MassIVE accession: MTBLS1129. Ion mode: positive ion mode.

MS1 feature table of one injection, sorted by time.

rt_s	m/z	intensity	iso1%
636	391.778	3.6e4	53
636	718.577	3.4e4	-
636	426.319	3.2e4	53
636	745.594	3.2e4	-
636	395.758	3.0e4	16
636	100.957	2.7e4	-
636	772.614	2.6e4	39
636	742.534	2.6e4	41
636	321.210	2.6e4	-
636	425.786	2.5e4	-
636	362.236	2.3e4	-
636	702.539	2.2e4	-
636	319.194	1.9e4	-
636	720.584	1.8e4	43
636	257.939	1.7e4	-
636	242.913	1.7e4	-
636	717.587	1.7e4	-
636	408.772	1.7e4	37
636	143.981	1.6e4	-
636	502.294	1.4e4	-
636	605.552	1.4e4	45
636	398.762	1.3e4	-
636	830.559	1.3e4	-
636	336.220	1.3e4	-
636	601.519	1.3e4	38
636	425.311	1.3e4	-
636	331.844	1.2e4	-
636	461.799	1.2e4	-
636	405.789	1.1e4	-
636	234.883	1.1e4	-
636	369.741	1.0e4	-
636	406.792	9.8e3	-
636	361.273	9.7e3	-
636	771.613	9.4e3	-
636	360.848	9.3e3	-
636	265.900	9.3e3	-
636	730.584	9.2e3	-
636	370.752	8.9e3	-
636	548.405	8.7e3	-
636	173.929	8.3e3	-
636	377.740	7.7e3	-
636	382.749	7.6e3	-
636	456.760	7.5e3	-
636	381.739	7.4e3	-
636	445.824	7.3e3	-
636	611.537	6.3e3	-
636	738.525	5.8e3	-
636	530.327	5.6e3	-
636	295.166	5.3e3	-
637	247.891	3.3e4	-
637	700.528	3.2e4	-
637	369.351	2.3e4	-
637	577.517	2.1e4	42
637	287.889	2.0e4	-
637	407.757	2.0e4	67
637	347.818	1.7e4	-
637	575.505	1.3e4	-
637	167.986	1.3e4	-
637	299.890	1.2e4	-
637	420.762	1.2e4	-
637	421.774	8.4e3	-
637	223.990	7.4e3	-
637	473.740	7.3e3	-
637	599.500	6.8e3	-
637	390.750	6.8e3	-
637	625.517	6.7e3	-
637	486.745	6.5e3	-
637	421.269	6.3e3	-
637	335.166	6.1e3	-
637	163.990	3.4e4	-
637	463.257	8.6e3	-
637	96.962	6.3e4	-
637	165.986	3.9e4	-
637	124.957	1.9e4	-
637	303.883	9.3e3	-
638	91.505	1.3e4	-
638	108.961	7.3e3	-
638	259.895	7.2e3	-
638	327.201	6.4e3	-
638	241.884	3.3e4	-
638	90.508	3.0e4	-
638	225.911	2.5e4	18
638	111.983	2.3e4	-
638	133.927	1.5e4	-
638	99.513	1.1e4	-
638	197.915	8.8e3	-
638	176.952	8.5e3	-
638	149.083	7.9e3	-
638	127.967	7.5e3	-
638	370.353	6.8e3	-
638	254.912	6.6e3	-
638	117.959	6.4e3	-
638	100.511	5.2e3	-
638	172.957	6.1e4	-
638	174.954	3.0e4	-
638	247.167	2.1e4	16
638	115.963	1.7e4	-
638	126.970	1.4e4	-
638	278.891	1.3e4	-
638	186.956	1.0e4	-
638	238.943	8.8e3	-
638	237.862	6.2e3	-
638	201.975	6.1e3	-
638	266.935	5.2e3	-
639	89.508	5.4e4	-
639	142.976	4.4e4	-
639	131.931	3.4e4	-
639	184.002	1.7e4	-
639	258.887	1.7e4	-
639	118.065	1.4e4	-
639	125.083	1.3e4	-
639	114.965	1.2e4	-
639	156.985	8.6e3	-
639	272.936	8.3e3	-
639	243.919	5.4e3	-
639	90.008	5.1e3	-
639	136.463	5.1e3	-
639	169.977	3.8e4	-
639	81.521	3.1e4	-
639	68.994	1.4e4	-
639	98.513	1.1e4	-
639	256.951	6.0e3	-
639	278.894	1.1e4	-
640	61.008	1.0e4	-
640	112.956	2.3e4	-
641	219.899	3.0e4	-
641	276.895	1.1e4	-
641	149.956	8.0e3	-
641	156.041	7.2e3	18
641	248.900	8.1e3	-
641	244.946	5.8e3	-
642	260.925	2.4e4	-
642	176.971	7.9e3	-
642	237.907	6.6e3	-
642	167.013	2.4e4	-
642	123.040	1.6e4	-
642	272.933	7.7e3	-
642	237.910	6.3e3	-
642	154.004	5.3e3	-
642	82.014	7.5e3	-
642	148.977	6.3e3	-
643	231.907	5.7e3	-
643	236.939	1.1e4	-
643	297.875	8.4e3	26
644	208.944	2.9e4	-
644	160.986	5.1e3	-
645	171.992	1.5e4	-
645	279.092	7.1e3	-
648	218.974	1.2e4	-
649	302.927	6.9e3	-
650	279.092	7.0e3	22
650	260.925	9.4e3	-
651	115.978	5.4e3	-
652	234.949	6.0e3	-
653	318.897	9.1e3	-
653	259.892	8.9e3	-
654	155.991	5.2e3	-
655	276.895	9.6e3	-
655	334.873	5.6e3	-
655	114.074	1.3e4	-
656	234.946	6.8e3	18
656	287.889	2.1e4	-
656	111.970	1.1e4	-
656	334.870	6.0e3	-
658	259.895	9.0e3	-
659	234.946	6.8e3	-
660	323.878	5.4e3	-
660	241.980	3.2e4	-
660	316.055	3.2e4	13
660	88.953	2.1e4	-
660	198.941	1.7e4	-
660	350.836	9.5e3	-
660	77.038	9.2e3	-
660	100.112	9.1e3	-
660	280.097	7.3e3	-
660	229.144	6.4e3	-
660	182.985	4.7e4	-
660	248.900	5.5e3	-
663	142.082	9.0e3	-
663	260.922	5.2e3	-
663	142.971	1.2e4	-
663	200.996	1.3e4	-
665	142.962	1.1e4	-
665	218.977	7.3e3	-
667	255.942	1.0e4	-
667	142.966	1.1e4	-
668	111.968	9.1e3	-
669	195.959	5.5e3	-
670	236.939	7.5e3	-
674	142.967	1.1e4	-
679	218.974	5.4e3	-
683	185.117	5.8e3	-
687	279.092	5.3e3	-
690	241.981	3.2e4	-
690	88.951	1.9e4	-
690	273.955	1.5e4	-
690	77.038	1.4e4	-
690	100.112	1.2e4	-
690	188.919	1.1e4	-
690	231.908	8.6e3	-
690	280.097	7.9e3	-
695	255.942	9.8e3	-
697	255.945	8.3e3	-
700	156.041	5.8e3	-
703	257.979	5.2e3	-
705	236.939	5.9e3	-
706	255.942	8.5e3	-
707	257.975	5.2e3	-
709	257.979	5.5e3	-
711	255.945	8.1e3	-
714	236.942	5.4e3	-
